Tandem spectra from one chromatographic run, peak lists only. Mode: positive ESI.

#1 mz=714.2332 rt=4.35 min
- + (<15%): 339.0783 / 255.2854 / 253.0836 / 210.9930 / 160.9769 / 128.0443
- ++ (15-50%): 385.0843 / 341.0909 / 206.9980 / 183.9815 / 179.0031 / 165.9712
- +++ (>50%): 340.0864 / 294.0805

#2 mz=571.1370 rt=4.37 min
- + (<15%): 425.0769 / 408.0684 / 362.0694 / 258.9865 / 244.0029 / 210.0503 / 167.9352 / 141.0551
- ++ (15-50%): 259.9985
- +++ (>50%): 407.0663

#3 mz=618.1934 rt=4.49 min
- + (<15%): 569.4777 / 518.8159 / 483.2200 / 482.2185 / 397.1296 / 312.0407 / 248.1013 / 210.0508 / 177.0697 / 92.9808
- ++ (15-50%): 329.1426
- +++ (>50%): 176.0657

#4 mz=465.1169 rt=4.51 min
- + (<15%): 398.1325 / 397.1297 / 330.1450 / 177.0693
- ++ (15-50%): 329.1417
- +++ (>50%): 176.0657

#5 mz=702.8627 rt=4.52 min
- + (<15%): 482.2178 / 430.9159 / 397.1287 / 363.9297 / 329.1411 / 294.9377 / 227.9556
- ++ (15-50%): 362.9263 / 176.0658 / 90.9766
- +++ (>50%): 226.9515 / 158.9641

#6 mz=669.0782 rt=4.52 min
- + (<15%): 398.1302 / 330.1447 / 312.0403 / 226.9518 / 177.0698 / 90.9767
- ++ (15-50%): 397.1297 / 329.1414
- +++ (>50%): 176.0657

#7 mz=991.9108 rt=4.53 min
- + (<15%): 623.1851 / 516.0026 / 482.2228 / 448.0146 / 329.1396 / 313.0439 / 312.0046 / 244.0527 / 226.9518 / 177.0690 / 158.9643 / 90.9766
- +++ (>50%): 312.0401 / 176.0657

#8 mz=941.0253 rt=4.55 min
- + (<15%): 756.0428 / 569.5820 / 533.1021 / 398.1323 / 362.9279 / 312.0396 / 199.8694 / 189.9596 / 158.9644 / 90.9766
- ++ (15-50%): 397.1294 / 329.1411 / 226.9515
- +++ (>50%): 176.0657

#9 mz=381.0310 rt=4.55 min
- + (<15%): 261.3690 / 178.0701 / 125.5852
- +++ (>50%): 177.0692 / 176.0656

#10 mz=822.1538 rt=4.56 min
- + (<15%): 483.2232 / 415.0855 / 405.3672 / 312.0421 / 226.9509 / 194.0214 / 177.0695 / 140.0581
- ++ (15-50%): 482.2175 / 397.1288 / 329.1417
- +++ (>50%): 176.0655

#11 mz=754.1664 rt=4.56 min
- + (<15%): 557.0038 / 483.2242 / 415.0856 / 397.1293 / 329.1415 / 312.0414 / 226.9509 / 226.0450 / 194.0220 / 177.0692 / 155.0636 / 90.9768
- ++ (15-50%): 482.2188
- +++ (>50%): 176.0657

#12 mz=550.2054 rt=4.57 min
- + (<15%): 483.2212 / 482.2167 / 463.2490 / 415.0868 / 347.0992 / 329.1425 / 289.3179 / 177.0693 / 104.1415
- ++ (15-50%): 194.0221
- +++ (>50%): 176.0657

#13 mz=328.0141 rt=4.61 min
- + (<15%): 259.9914 / 193.0427 / 192.9099 / 186.2041 / 183.1379 / 122.9244 / 121.8987 / 108.9490 / 106.9505
- ++ (15-50%): 176.0658 / 124.9224
- +++ (>50%): 192.0394

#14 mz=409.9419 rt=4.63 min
- + (<15%): 364.1654 / 295.9479 / 279.9741 / 277.2634 / 274.8718 / 242.0195 / 206.8862 / 201.9468 / 190.9128 / 102.1358
- ++ (15-50%): 258.9964
- +++ (>50%): 257.9927 / 122.9245

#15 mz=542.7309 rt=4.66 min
- + (<15%): 246.8847 / 208.0144 / 207.8896
- ++ (15-50%): 290.8465
- +++ (>50%): 206.8860 / 122.9245

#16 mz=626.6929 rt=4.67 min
- + (<15%): 208.0143 / 182.9568
- ++ (15-50%): 290.8467
- +++ (>50%): 206.8859 / 122.9245

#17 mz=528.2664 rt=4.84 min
- + (<15%): 511.3241 / 507.7908 / 335.9103 / 220.1643 / 218.1225 / 199.1082 / 105.9893 / 100.0396 / 81.0783
- ++ (15-50%): 86.0964
- +++ (>50%): 217.1185

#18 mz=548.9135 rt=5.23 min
- + (<15%): 547.0046 / 318.8819 / 303.0721 / 290.9999 / 218.9624 / 217.2195 / 203.1697 / 116.0345 / 88.0393 / 85.9668
- ++ (15-50%): 352.9607 / 226.9886 / 87.0554
- +++ (>50%): 133.0607

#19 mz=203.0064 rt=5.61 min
- + (<15%): 199.0021 / 157.9754 / 144.0647
- ++ (15-50%): 198.0014 / 180.9920 / 174.9845 / 156.9745
- +++ (>50%): 179.9908 / 116.0705

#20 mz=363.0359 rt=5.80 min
- + (<15%): 258.0287 / 243.0060 / 230.0349 / 217.0273 / 186.0454 / 174.0084 / 152.0569
- ++ (15-50%): 347.0095 / 303.0225 / 172.0292 / 162.0084
- +++ (>50%): 346.0093 / 302.0186 / 112.0994

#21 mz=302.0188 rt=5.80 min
- + (<15%): 243.0064 / 238.9388 / 229.9983 / 212.0253 / 186.0455 / 174.0092 / 172.0298 / 162.0089 / 132.9815 / 116.9508 / 113.1026
- ++ (15-50%): 302.0201 / 217.0276
- +++ (>50%): 112.0994

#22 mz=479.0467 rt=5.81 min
- + (<15%): 347.0132 / 340.7648 / 303.0212 / 258.0298 / 243.0060 / 229.9972 / 217.0275 / 186.0454 / 162.0090 / 87.9828
- ++ (15-50%): 172.0292
- +++ (>50%): 346.0092 / 302.0186 / 112.0994

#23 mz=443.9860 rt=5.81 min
- + (<15%): 261.0167 / 258.0291 / 243.0068 / 183.9926 / 174.0085 / 113.1026
- ++ (15-50%): 347.0102 / 303.0203 / 217.0267 / 172.0289 / 162.0079
- +++ (>50%): 346.0094 / 302.0185 / 112.0995

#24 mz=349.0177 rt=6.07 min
- + (<15%): 306.0302 / 234.0458 / 215.0319 / 207.9750 / 205.0121 / 187.0012 / 169.0269 / 159.0063
- ++ (15-50%): 261.0375 / 259.0217 / 199.0496
- +++ (>50%): 349.0177 / 305.0269 / 233.0429

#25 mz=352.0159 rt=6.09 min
- + (<15%): 264.0368 / 263.0148 / 253.9907 / 211.9676 / 203.0431 / 173.0200 / 112.0993
- ++ (15-50%): 308.0250 / 265.0316 / 219.0248
- +++ (>50%): 352.0156 / 309.0202 / 237.0362 / 236.0411

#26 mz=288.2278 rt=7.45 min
- + (<15%): 230.1559 / 203.0379
- ++ (15-50%): 229.1545
- +++ (>50%): 288.2275 / 84.0809

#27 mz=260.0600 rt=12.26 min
- + (<15%): 118.0412
- ++ (15-50%): 200.9869 / 172.9917
- +++ (>50%): 260.0597

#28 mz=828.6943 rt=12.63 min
- + (<15%): 632.6403 / 631.6196 / 620.6792 / 486.6701 / 282.2785 / 243.8372 / 232.9030 / 89.0598
- ++ (15-50%): 630.6206 / 265.2719 / 252.2690 / 184.0734
- +++ (>50%): 264.2682

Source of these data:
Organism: Homo sapiens
Acquired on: Q Exactive
Extract: methanol, then water/methanol 4:1
Material: sputum
Method: HILIC positive DDA Q Exactive
Clinical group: cystic fibrosis
Treatment: tobramycin
Title: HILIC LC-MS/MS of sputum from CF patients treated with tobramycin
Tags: Cystic fibrosis, HILIC, Sputum
